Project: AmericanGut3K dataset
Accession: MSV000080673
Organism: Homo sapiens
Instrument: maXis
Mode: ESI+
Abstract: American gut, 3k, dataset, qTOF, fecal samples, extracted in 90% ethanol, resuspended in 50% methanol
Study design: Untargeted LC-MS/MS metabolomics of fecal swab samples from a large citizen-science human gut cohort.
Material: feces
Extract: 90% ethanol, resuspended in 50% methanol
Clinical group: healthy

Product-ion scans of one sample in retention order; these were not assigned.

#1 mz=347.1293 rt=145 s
209.965; 10 | 210.919; 9 | 220.945; 9 | 289.105; 10 | 292.932; 10 | 301.172; 10 | 313.235; 8 | 323.913; 11 | 327.130; 9 | 347.130; 100

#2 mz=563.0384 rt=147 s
156.011; 10 | 271.031; 4 | 290.008; 2 | 293.013; 100 | 294.014; 16 | 295.012; 8 | 311.028; 3 | 312.033; 3 | 326.991; 3 | 363.014; 6

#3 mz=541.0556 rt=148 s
156.011; 71 | 157.011; 9 | 206.059; 6 | 220.970; 6 | 271.031; 100 | 272.034; 19 | 273.026; 9 | 298.074; 5 | 320.925; 6 | 459.285; 10

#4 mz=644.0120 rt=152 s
249.000; 8 | 262.130; 9 | 266.150; 8 | 336.165; 8 | 405.785; 8 | 578.542; 8 | 602.021; 13 | 640.994; 16 | 642.343; 9 | 644.011; 100

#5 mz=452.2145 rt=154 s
147.115; 15 | 160.992; 16 | 304.992; 23 | 318.793; 16 | 349.175; 16 | 365.970; 23 | 371.053; 14 | 392.971; 15 | 407.188; 19 | 452.216; 100

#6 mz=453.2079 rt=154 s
231.091; 2 | 275.836; 2 | 291.043; 1 | 304.968; 2 | 388.868; 2 | 429.155; 1 | 436.238; 2 | 448.069; 2 | 451.213; 100 | 453.207; 59

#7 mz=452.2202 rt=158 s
261.862; 13 | 352.175; 12 | 364.868; 10 | 393.109; 12 | 393.211; 63 | 394.213; 17 | 414.981; 10 | 416.221; 11 | 449.440; 12 | 452.221; 100

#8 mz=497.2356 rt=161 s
261.075; 2 | 298.070; 2 | 322.892; 2 | 393.222; 2 | 430.393; 2 | 434.461; 2 | 450.744; 2 | 495.168; 2 | 495.241; 100 | 497.236; 80

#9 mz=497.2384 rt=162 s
437.236; 3 | 438.241; 4 | 495.241; 100 | 497.238; 22

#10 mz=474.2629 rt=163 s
89.059; 64 | 103.037; 22 | 133.085; 49 | 134.088; 6 | 175.095; 9 | 177.114; 34 | 265.167; 18 | 283.173; 6 | 459.281; 100 | 460.290; 18

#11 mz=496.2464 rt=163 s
266.944; 4 | 338.074; 3 | 392.881; 4 | 409.168; 3 | 417.171; 3 | 437.237; 53 | 438.235; 6 | 482.110; 3 | 493.241; 3 | 496.245; 100

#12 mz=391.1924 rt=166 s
110.102; 5 | 134.087; 4 | 172.998; 5 | 213.051; 7 | 248.950; 5 | 284.847; 4 | 370.990; 4 | 389.145; 9 | 389.186; 21 | 391.193; 100

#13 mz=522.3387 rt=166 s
87.043; 5 | 89.059; 47 | 133.085; 46 | 177.111; 18 | 221.138; 8 | 503.305; 100 | 504.309; 28 | 505.312; 6 | 520.333; 99 | 522.342; 5

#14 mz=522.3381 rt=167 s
87.043; 5 | 89.059; 45 | 133.085; 48 | 177.111; 19 | 221.137; 8 | 265.164; 5 | 503.306; 100 | 504.307; 26 | 505.312; 4 | 520.334; 90

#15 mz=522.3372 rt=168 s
89.059; 44 | 133.086; 40 | 175.095; 4 | 177.112; 23 | 221.137; 8 | 503.305; 100 | 504.311; 20 | 505.310; 5 | 520.333; 88 | 522.343; 6

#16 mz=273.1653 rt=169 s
116.069; 7 | 149.034; 9 | 203.947; 10 | 211.071; 7 | 231.914; 11 | 232.973; 8 | 269.890; 7 | 270.725; 7 | 271.001; 9 | 273.167; 100

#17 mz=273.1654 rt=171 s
89.063; 25 | 102.066; 11 | 112.050; 7 | 112.889; 6 | 182.985; 7 | 231.094; 6 | 234.953; 7 | 266.957; 6 | 271.261; 6 | 273.167; 100

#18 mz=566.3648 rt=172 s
89.059; 31 | 133.085; 35 | 134.088; 3 | 177.111; 14 | 221.135; 4 | 547.333; 65 | 548.339; 15 | 549.337; 5 | 564.359; 100 | 566.372; 7

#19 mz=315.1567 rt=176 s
89.059; 9 | 133.084; 15 | 166.089; 12 | 174.070; 11 | 188.105; 13 | 233.068; 12 | 277.101; 10 | 293.148; 20 | 307.176; 9 | 315.155; 100

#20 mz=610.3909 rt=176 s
89.059; 17 | 131.069; 3 | 133.086; 24 | 177.112; 10 | 221.138; 2 | 591.360; 44 | 592.360; 10 | 593.361; 3 | 608.386; 100 | 610.392; 7

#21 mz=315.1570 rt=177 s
89.059; 12 | 133.085; 21 | 161.062; 13 | 166.090; 12 | 174.069; 9 | 188.103; 12 | 277.096; 12 | 293.140; 14 | 313.238; 11 | 315.156; 100

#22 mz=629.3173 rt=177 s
287.040; 2 | 374.942; 2 | 419.753; 2 | 423.021; 2 | 476.967; 2 | 526.754; 2 | 569.312; 9 | 570.312; 4 | 627.321; 100 | 629.316; 38

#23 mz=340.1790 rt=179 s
75.094; 5 | 87.044; 3 | 89.059; 5 | 91.068; 4 | 110.102; 4 | 133.081; 4 | 190.053; 4 | 208.063; 6 | 315.153; 4 | 340.177; 100

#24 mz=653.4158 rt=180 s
89.059; 73 | 133.085; 76 | 175.094; 5 | 177.113; 32 | 178.116; 6 | 353.219; 6 | 635.384; 98 | 636.389; 38 | 637.398; 9 | 653.415; 100

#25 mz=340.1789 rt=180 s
144.075; 3 | 166.091; 3 | 177.109; 3 | 241.114; 2 | 284.179; 2 | 300.884; 2 | 303.793; 2 | 337.688; 2 | 338.168; 3 | 340.179; 100

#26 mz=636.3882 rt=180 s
87.043; 7 | 89.059; 100 | 133.085; 88 | 134.088; 11 | 177.112; 51 | 221.143; 11 | 265.167; 14 | 309.189; 9 | 353.220; 8 | 636.391; 25

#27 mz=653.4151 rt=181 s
89.059; 50 | 90.063; 6 | 133.085; 60 | 177.110; 22 | 221.139; 10 | 265.166; 7 | 635.387; 84 | 636.388; 26 | 637.383; 13 | 653.415; 100

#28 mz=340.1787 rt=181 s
89.056; 6 | 120.047; 2 | 144.070; 3 | 152.074; 3 | 166.090; 3 | 223.092; 3 | 316.120; 3 | 330.191; 3 | 338.167; 3 | 340.179; 100

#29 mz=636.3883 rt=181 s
87.045; 16 | 89.059; 62 | 131.068; 13 | 133.085; 100 | 177.112; 66 | 178.115; 11 | 221.138; 15 | 265.171; 13 | 547.350; 10 | 636.388; 58

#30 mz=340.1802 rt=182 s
90.063; 13 | 102.068; 9 | 177.117; 8 | 201.041; 11 | 243.898; 9 | 270.857; 7 | 272.957; 6 | 290.976; 12 | 328.934; 8 | 340.180; 100

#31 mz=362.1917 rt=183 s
89.059; 6 | 90.059; 2 | 144.078; 4 | 155.018; 2 | 177.111; 4 | 232.129; 2 | 295.118; 2 | 351.699; 4 | 352.201; 3 | 362.191; 100

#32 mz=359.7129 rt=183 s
89.058; 88 | 133.085; 100 | 144.079; 67 | 166.089; 50 | 232.125; 27 | 254.143; 20 | 272.894; 18 | 329.177; 20 | 351.202; 57 | 351.708; 21

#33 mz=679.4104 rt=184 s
89.059; 100 | 133.085; 39 | 177.113; 53 | 221.137; 18 | 255.926; 8 | 353.214; 13 | 378.074; 8 | 547.339; 11 | 638.945; 9 | 679.415; 100

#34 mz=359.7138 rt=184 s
89.059; 96 | 124.079; 17 | 133.085; 100 | 144.077; 39 | 166.089; 34 | 177.111; 30 | 188.104; 61 | 210.118; 55 | 254.145; 19 | 351.203; 52

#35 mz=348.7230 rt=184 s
80.057; 12 | 87.047; 28 | 89.059; 100 | 133.086; 52 | 155.099; 23 | 177.112; 52 | 188.108; 16 | 199.136; 30 | 221.142; 33 | 338.670; 15

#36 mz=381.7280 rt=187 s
126.031; 65 | 133.090; 100 | 144.074; 65 | 166.090; 85 | 207.060; 74 | 221.135; 63 | 283.174; 86 | 359.686; 73 | 373.210; 90 | 379.208; 64

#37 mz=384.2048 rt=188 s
89.059; 18 | 149.048; 6 | 166.088; 12 | 176.070; 7 | 226.071; 7 | 232.134; 7 | 271.120; 6 | 283.096; 7 | 365.051; 7 | 384.206; 100

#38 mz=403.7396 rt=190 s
89.059; 100 | 90.064; 56 | 133.086; 66 | 144.078; 41 | 166.094; 54 | 188.102; 34 | 233.070; 28 | 384.743; 28 | 395.233; 92 | 395.730; 86

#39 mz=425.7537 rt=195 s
80.053; 47 | 89.055; 86 | 133.087; 100 | 166.091; 64 | 177.113; 46 | 178.116; 29 | 188.101; 46 | 232.131; 45 | 254.139; 41 | 417.243; 88

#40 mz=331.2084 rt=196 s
147.067; 1 | 171.001; 1 | 212.052; 2 | 245.140; 2 | 246.108; 2 | 284.941; 1 | 305.940; 1 | 313.154; 1 | 329.194; 13 | 331.209; 100

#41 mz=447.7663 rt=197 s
89.058; 100 | 133.085; 77 | 144.078; 19 | 166.088; 32 | 177.112; 26 | 188.107; 21 | 199.121; 19 | 232.135; 24 | 439.254; 91 | 439.751; 21

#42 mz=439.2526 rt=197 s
87.044; 19 | 89.058; 64 | 133.084; 100 | 144.077; 24 | 166.092; 29 | 177.112; 16 | 188.107; 26 | 210.111; 34 | 221.140; 35 | 265.158; 17

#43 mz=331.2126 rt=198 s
137.014; 4 | 170.998; 2 | 229.096; 2 | 232.999; 2 | 261.096; 2 | 262.120; 3 | 291.982; 3 | 327.315; 2 | 329.199; 23 | 331.209; 100

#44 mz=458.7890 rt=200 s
89.058; 100 | 133.084; 70 | 144.078; 20 | 166.093; 24 | 177.114; 38 | 188.103; 29 | 210.114; 29 | 221.135; 24 | 450.273; 15 | 457.236; 30

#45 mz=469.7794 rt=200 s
89.059; 100 | 133.085; 51 | 166.091; 50 | 177.114; 20 | 188.102; 47 | 232.128; 23 | 240.117; 27 | 276.158; 35 | 459.281; 33 | 461.265; 68

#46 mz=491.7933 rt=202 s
89.059; 88 | 133.087; 66 | 144.074; 37 | 166.089; 86 | 177.111; 100 | 210.116; 49 | 232.130; 47 | 472.280; 39 | 483.280; 61 | 483.786; 63

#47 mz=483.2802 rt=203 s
89.059; 100 | 133.084; 85 | 144.077; 25 | 177.111; 72 | 188.104; 64 | 221.138; 20 | 243.151; 46 | 320.183; 17 | 376.197; 16 | 472.292; 33

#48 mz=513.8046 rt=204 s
89.058; 36 | 133.083; 100 | 144.075; 42 | 175.096; 19 | 232.130; 62 | 502.808; 21 | 503.320; 22 | 505.290; 97 | 505.791; 17 | 513.804; 24

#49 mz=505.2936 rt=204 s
89.060; 49 | 102.066; 23 | 133.085; 100 | 166.089; 18 | 177.109; 40 | 232.131; 33 | 276.171; 13 | 283.175; 16 | 494.298; 23 | 502.268; 26

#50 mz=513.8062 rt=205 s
89.060; 100 | 133.083; 52 | 144.074; 66 | 177.111; 65 | 210.115; 77 | 221.138; 80 | 232.127; 50 | 276.156; 37 | 505.298; 61 | 505.803; 67

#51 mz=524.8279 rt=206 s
89.059; 90 | 133.085; 100 | 144.075; 23 | 166.087; 12 | 177.111; 32 | 188.099; 24 | 221.136; 41 | 516.814; 14 | 523.268; 24 | 524.824; 13

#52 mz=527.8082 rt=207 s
89.057; 90 | 90.062; 11 | 131.068; 20 | 133.084; 100 | 172.039; 11 | 177.122; 29 | 188.101; 43 | 210.113; 29 | 327.202; 11 | 516.816; 11

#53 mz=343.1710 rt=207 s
110.068; 10 | 137.019; 8 | 234.105; 7 | 238.899; 8 | 239.117; 7 | 245.909; 10 | 255.070; 6 | 343.173; 100

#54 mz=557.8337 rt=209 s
89.060; 49 | 133.085; 64 | 166.089; 28 | 177.110; 24 | 232.130; 30 | 546.843; 24 | 547.335; 37 | 549.316; 53 | 549.823; 23 | 557.835; 100

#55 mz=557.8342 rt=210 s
124.082; 28 | 133.085; 86 | 210.114; 42 | 221.140; 35 | 232.130; 44 | 254.142; 36 | 546.844; 39 | 547.341; 34 | 549.324; 41 | 557.832; 100

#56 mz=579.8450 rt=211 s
89.060; 56 | 133.085; 55 | 177.111; 27 | 232.126; 25 | 560.839; 24 | 569.358; 21 | 571.333; 76 | 571.833; 30 | 577.365; 19 | 579.844; 100

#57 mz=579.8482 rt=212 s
89.058; 100 | 133.082; 69 | 232.132; 55 | 340.222; 22 | 560.360; 21 | 568.843; 32 | 569.357; 41 | 570.857; 20 | 571.341; 47 | 572.357; 22

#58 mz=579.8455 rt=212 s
89.059; 100 | 133.085; 84 | 155.099; 23 | 166.092; 20 | 177.116; 30 | 221.135; 21 | 568.851; 22 | 571.334; 25 | 572.341; 22 | 579.843; 46

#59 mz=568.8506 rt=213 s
87.041; 16 | 89.058; 37 | 133.085; 100 | 155.106; 17 | 177.113; 33 | 232.131; 18 | 241.140; 14 | 254.140; 20 | 566.287; 24 | 567.330; 15

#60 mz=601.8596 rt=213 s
89.058; 70 | 133.084; 54 | 166.087; 50 | 177.112; 36 | 210.115; 30 | 590.872; 32 | 591.866; 37 | 593.354; 39 | 599.375; 59 | 601.857; 100

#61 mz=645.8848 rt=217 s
89.060; 48 | 133.084; 54 | 177.112; 19 | 283.176; 24 | 634.901; 29 | 637.370; 51 | 643.406; 62 | 643.918; 28 | 644.011; 99 | 645.891; 100

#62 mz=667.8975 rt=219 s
89.059; 42 | 166.023; 27 | 177.120; 31 | 271.149; 27 | 317.700; 31 | 442.420; 32 | 658.403; 28 | 665.311; 30 | 665.423; 30 | 667.902; 100

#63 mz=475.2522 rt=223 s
89.059; 30 | 90.062; 8 | 124.086; 10 | 133.087; 44 | 144.077; 24 | 146.092; 12 | 155.105; 12 | 166.089; 12 | 177.114; 11 | 475.247; 100

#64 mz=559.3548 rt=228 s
125.096; 13 | 177.108; 13 | 215.126; 100 | 216.125; 19 | 303.171; 10 | 523.308; 16 | 524.336; 8 | 541.322; 7 | 557.213; 8 | 557.302; 11

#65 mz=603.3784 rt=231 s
133.086; 25 | 197.111; 9 | 215.088; 11 | 215.128; 100 | 259.152; 11 | 303.181; 17 | 391.229; 11 | 567.324; 19 | 585.353; 28 | 603.381; 41

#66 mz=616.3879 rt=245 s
212.918; 51 | 245.935; 88 | 247.933; 63 | 254.927; 52 | 267.943; 49 | 289.937; 54 | 475.987; 54 | 477.984; 58 | 539.999; 100 | 558.010; 47

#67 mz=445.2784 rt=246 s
174.075; 12 | 185.118; 14 | 215.130; 8 | 233.168; 9 | 234.030; 10 | 256.934; 9 | 293.162; 9 | 368.870; 10 | 407.138; 8 | 445.281; 100

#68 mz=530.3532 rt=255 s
133.083; 15 | 143.106; 100 | 144.111; 17 | 177.116; 14 | 394.708; 7 | 411.203; 7 | 513.322; 29 | 514.324; 7 | 515.354; 7 | 530.360; 53

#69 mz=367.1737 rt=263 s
103.036; 8 | 177.126; 8 | 248.132; 9 | 288.054; 8 | 307.144; 28 | 334.772; 12 | 345.375; 9 | 365.165; 9 | 365.333; 10 | 367.168; 100

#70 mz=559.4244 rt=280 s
117.089; 51 | 125.098; 28 | 166.098; 35 | 175.130; 86 | 233.176; 37 | 295.130; 33 | 340.021; 27 | 541.395; 100 | 552.658; 36 | 559.420; 64

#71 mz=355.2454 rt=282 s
109.102; 5 | 161.060; 4 | 199.017; 4 | 205.096; 4 | 205.122; 4 | 245.223; 4 | 251.079; 4 | 331.293; 4 | 353.164; 6 | 355.242; 100

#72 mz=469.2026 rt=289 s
106.073; 6 | 107.088; 5 | 115.020; 7 | 147.116; 35 | 289.151; 6 | 349.165; 6 | 409.178; 18 | 410.186; 11 | 467.238; 12 | 469.199; 100

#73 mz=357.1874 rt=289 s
97.063; 5 | 109.102; 6 | 121.097; 12 | 234.901; 5 | 249.143; 5 | 281.172; 5 | 321.282; 4 | 355.196; 4 | 355.243; 12 | 357.189; 100

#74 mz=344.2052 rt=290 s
127.004; 63 | 127.053; 79 | 163.000; 65 | 193.142; 79 | 199.142; 77 | 221.109; 70 | 238.112; 100 | 240.232; 88 | 341.251; 77 | 342.685; 81

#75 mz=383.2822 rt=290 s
87.044; 1 | 89.061; 2 | 127.112; 2 | 171.137; 100 | 172.141; 12 | 323.180; 1 | 365.254; 11 | 366.263; 2

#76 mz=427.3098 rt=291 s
89.059; 2 | 133.087; 2 | 171.137; 100 | 172.141; 13 | 173.142; 3 | 177.107; 2 | 225.006; 1 | 409.278; 15 | 410.285; 2 | 427.313; 3

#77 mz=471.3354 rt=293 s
89.058; 2 | 127.112; 1 | 133.084; 2 | 171.138; 100 | 172.141; 9 | 177.112; 1 | 453.305; 13 | 454.312; 3 | 471.338; 4

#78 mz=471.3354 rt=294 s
89.060; 3 | 133.085; 3 | 171.137; 100 | 172.141; 11 | 173.142; 2 | 177.114; 1 | 331.168; 1 | 453.305; 16 | 454.310; 4 | 471.333; 4

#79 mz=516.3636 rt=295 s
89.059; 4 | 133.085; 4 | 171.138; 100 | 172.140; 11 | 173.144; 2 | 177.113; 2 | 303.215; 1 | 497.331; 17 | 498.333; 4 | 514.359; 21

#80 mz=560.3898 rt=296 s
89.059; 5 | 133.085; 7 | 171.138; 100 | 172.141; 13 | 177.112; 2 | 303.218; 2 | 541.357; 16 | 542.360; 6 | 558.386; 35 | 560.391; 3

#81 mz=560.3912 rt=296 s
89.059; 6 | 133.086; 5 | 171.137; 100 | 172.141; 11 | 177.112; 2 | 419.221; 1 | 541.357; 17 | 542.360; 5 | 558.385; 37 | 560.392; 2

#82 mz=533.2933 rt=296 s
109.971; 2 | 173.131; 2 | 174.134; 2 | 187.130; 2 | 262.145; 2 | 363.164; 4 | 461.749; 3 | 475.285; 2 | 530.352; 2 | 533.294; 100

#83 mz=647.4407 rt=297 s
89.059; 8 | 133.084; 5 | 171.137; 100 | 172.141; 11 | 173.146; 2 | 177.109; 2 | 303.214; 2 | 629.410; 14 | 630.409; 4 | 647.438; 20

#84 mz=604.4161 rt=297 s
89.059; 5 | 133.086; 6 | 171.137; 100 | 172.141; 11 | 177.111; 2 | 303.216; 2 | 585.384; 14 | 586.388; 6 | 602.411; 51 | 604.420; 3

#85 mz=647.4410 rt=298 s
89.059; 6 | 127.111; 2 | 133.085; 8 | 171.138; 100 | 172.141; 10 | 177.114; 2 | 507.276; 2 | 629.411; 12 | 630.413; 3 | 647.442; 16

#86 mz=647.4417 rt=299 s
89.060; 3 | 133.084; 7 | 171.137; 100 | 172.142; 8 | 177.111; 4 | 507.276; 3 | 629.410; 11 | 630.414; 3 | 645.409; 1 | 647.438; 17

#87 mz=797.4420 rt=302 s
145.103; 14 | 171.140; 12 | 178.067; 11 | 503.176; 10 | 589.032; 14 | 605.792; 10 | 640.450; 13 | 793.030; 10 | 795.484; 15 | 797.448; 100

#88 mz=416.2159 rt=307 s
107.086; 3 | 111.044; 2 | 119.085; 100 | 120.089; 11 | 129.055; 4 | 135.080; 16 | 147.064; 2 | 281.136; 3 | 391.153; 2 | 416.217; 3

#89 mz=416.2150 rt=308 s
107.084; 2 | 119.085; 100 | 120.088; 11 | 129.054; 1 | 133.065; 2 | 135.080; 15 | 136.084; 2 | 147.066; 2 | 281.139; 2 | 416.212; 1

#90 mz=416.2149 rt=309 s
107.085; 3 | 117.069; 2 | 119.085; 100 | 120.089; 10 | 129.055; 1 | 135.079; 14 | 136.082; 2 | 147.064; 2 | 281.138; 2 | 416.212; 2

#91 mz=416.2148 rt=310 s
91.053; 1 | 107.085; 2 | 119.085; 100 | 120.088; 12 | 129.054; 1 | 133.064; 2 | 135.080; 15 | 136.085; 1 | 281.138; 2 | 416.215; 3

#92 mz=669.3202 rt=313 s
205.088; 7 | 208.037; 7 | 337.164; 7 | 357.148; 100 | 358.147; 8 | 359.162; 13 | 375.156; 8 | 376.161; 11 | 483.163; 7 | 545.241; 7

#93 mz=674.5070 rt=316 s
173.121; 18 | 175.134; 31 | 179.180; 20 | 237.158; 16 | 357.227; 16 | 358.150; 26 | 367.266; 20 | 655.286; 22 | 657.489; 31 | 674.511; 100

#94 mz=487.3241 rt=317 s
85.065; 7 | 165.090; 11 | 186.011; 8 | 193.967; 8 | 403.123; 11 | 419.172; 8 | 421.135; 22 | 426.131; 7 | 484.253; 8 | 487.323; 100

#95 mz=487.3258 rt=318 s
175.127; 9 | 175.148; 15 | 225.019; 13 | 353.302; 10 | 413.261; 12 | 421.130; 20 | 423.132; 9 | 424.147; 13 | 444.147; 17 | 487.325; 100

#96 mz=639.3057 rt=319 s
257.202; 11 | 323.263; 12 | 339.194; 11 | 371.148; 12 | 400.218; 12 | 459.247; 13 | 520.272; 17 | 579.267; 13 | 581.284; 12 | 639.305; 100

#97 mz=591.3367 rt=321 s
174.151; 8 | 181.072; 11 | 185.012; 9 | 197.194; 11 | 236.178; 8 | 266.141; 10 | 291.197; 8 | 417.140; 8 | 569.251; 11 | 591.335; 100

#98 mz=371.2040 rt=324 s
83.014; 3 | 83.051; 3 | 175.147; 3 | 193.105; 3 | 194.944; 3 | 201.017; 5 | 255.979; 3 | 261.128; 3 | 360.003; 3 | 371.204; 100

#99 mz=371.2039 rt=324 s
115.055; 2 | 125.001; 2 | 171.017; 3 | 203.874; 3 | 224.938; 2 | 328.211; 2 | 335.229; 2 | 346.231; 3 | 369.227; 5 | 371.204; 100

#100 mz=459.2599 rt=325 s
173.029; 10 | 269.218; 8 | 291.016; 8 | 298.230; 9 | 405.163; 8 | 437.126; 8 | 437.938; 12 | 456.270; 8 | 457.175; 13 | 459.260; 100

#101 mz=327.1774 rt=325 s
85.064; 6 | 91.054; 9 | 133.100; 5 | 159.006; 6 | 207.178; 10 | 268.935; 5 | 286.945; 6 | 325.165; 11 | 325.195; 11 | 327.179; 100

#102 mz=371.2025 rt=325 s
91.051; 6 | 137.129; 5 | 167.052; 6 | 225.090; 5 | 289.829; 5 | 290.007; 4 | 292.185; 5 | 314.298; 5 | 369.232; 4 | 371.204; 100

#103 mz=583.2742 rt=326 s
159.115; 6 | 171.139; 5 | 201.160; 8 | 401.232; 7 | 463.229; 8 | 521.271; 11 | 522.272; 9 | 523.256; 23 | 581.296; 36 | 583.268; 100

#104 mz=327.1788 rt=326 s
85.099; 7 | 116.983; 7 | 145.129; 7 | 149.133; 10 | 169.028; 6 | 220.135; 11 | 302.024; 11 | 325.126; 8 | 325.162; 8 | 327.179; 100

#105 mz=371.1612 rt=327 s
78.004; 7 | 84.078; 6 | 119.090; 6 | 133.064; 5 | 180.104; 7 | 214.978; 6 | 253.184; 5 | 299.247; 6 | 333.255; 6 | 371.160; 100

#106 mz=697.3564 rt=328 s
119.081; 10 | 261.176; 8 | 357.149; 21 | 364.653; 10 | 371.162; 100 | 372.151; 14 | 373.161; 11 | 421.184; 10 | 499.323; 10 | 529.252; 15

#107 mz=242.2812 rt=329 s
85.109; 10 | 99.116; 7 | 163.145; 6 | 216.221; 5 | 242.283; 100

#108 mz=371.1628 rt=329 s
81.067; 8 | 85.101; 11 | 105.069; 8 | 167.069; 9 | 185.024; 8 | 227.159; 9 | 268.263; 12 | 273.193; 13 | 329.653; 8 | 371.165; 100

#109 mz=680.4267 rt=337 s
102.136; 5 | 131.078; 5 | 135.113; 6 | 206.109; 6 | 302.077; 7 | 381.201; 5 | 456.276; 5 | 621.303; 8 | 678.484; 6 | 680.429; 100

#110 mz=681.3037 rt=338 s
293.211; 7 | 300.204; 7 | 307.001; 5 | 337.232; 6 | 371.141; 6 | 575.329; 5 | 621.284; 7 | 679.344; 6 | 679.427; 100 | 681.308; 46

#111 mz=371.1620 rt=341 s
90.972; 4 | 219.104; 5 | 272.136; 4 | 272.931; 5 | 313.936; 5 | 347.217; 4 | 352.290; 6 | 369.227; 8 | 369.282; 5 | 371.164; 100

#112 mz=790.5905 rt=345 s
117.094; 28 | 128.093; 21 | 144.077; 24 | 175.130; 25 | 184.075; 23 | 237.159; 20 | 293.196; 25 | 449.025; 20 | 581.455; 28 | 790.594; 100

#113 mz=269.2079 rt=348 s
83.083; 10 | 95.083; 19 | 109.106; 11 | 116.988; 10 | 136.124; 9 | 149.097; 7 | 226.971; 8 | 227.923; 10 | 251.180; 7 | 269.210; 100

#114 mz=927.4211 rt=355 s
121.098; 13 | 133.100; 8 | 246.116; 10 | 385.174; 12 | 607.843; 13 | 743.361; 9 | 745.381; 9 | 867.407; 19 | 925.440; 53 | 927.421; 100

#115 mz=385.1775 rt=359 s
133.067; 10 | 143.014; 6 | 199.143; 8 | 221.175; 6 | 263.891; 5 | 265.220; 7 | 341.190; 6 | 360.231; 6 | 383.235; 6 | 385.183; 100

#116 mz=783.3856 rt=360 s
167.109; 13 | 481.293; 14 | 483.275; 14 | 541.324; 16 | 721.377; 34 | 723.353; 26 | 723.930; 13 | 780.517; 13 | 781.398; 73 | 783.380; 100

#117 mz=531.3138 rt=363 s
108.047; 4 | 199.170; 5 | 229.195; 6 | 342.301; 7 | 415.217; 5 | 456.199; 7 | 511.186; 5 | 515.371; 5 | 529.336; 11 | 531.316; 100

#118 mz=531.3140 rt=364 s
80.053; 5 | 89.059; 7 | 147.088; 5 | 177.114; 5 | 179.110; 4 | 183.102; 4 | 289.233; 6 | 411.307; 4 | 529.318; 12 | 531.313; 100
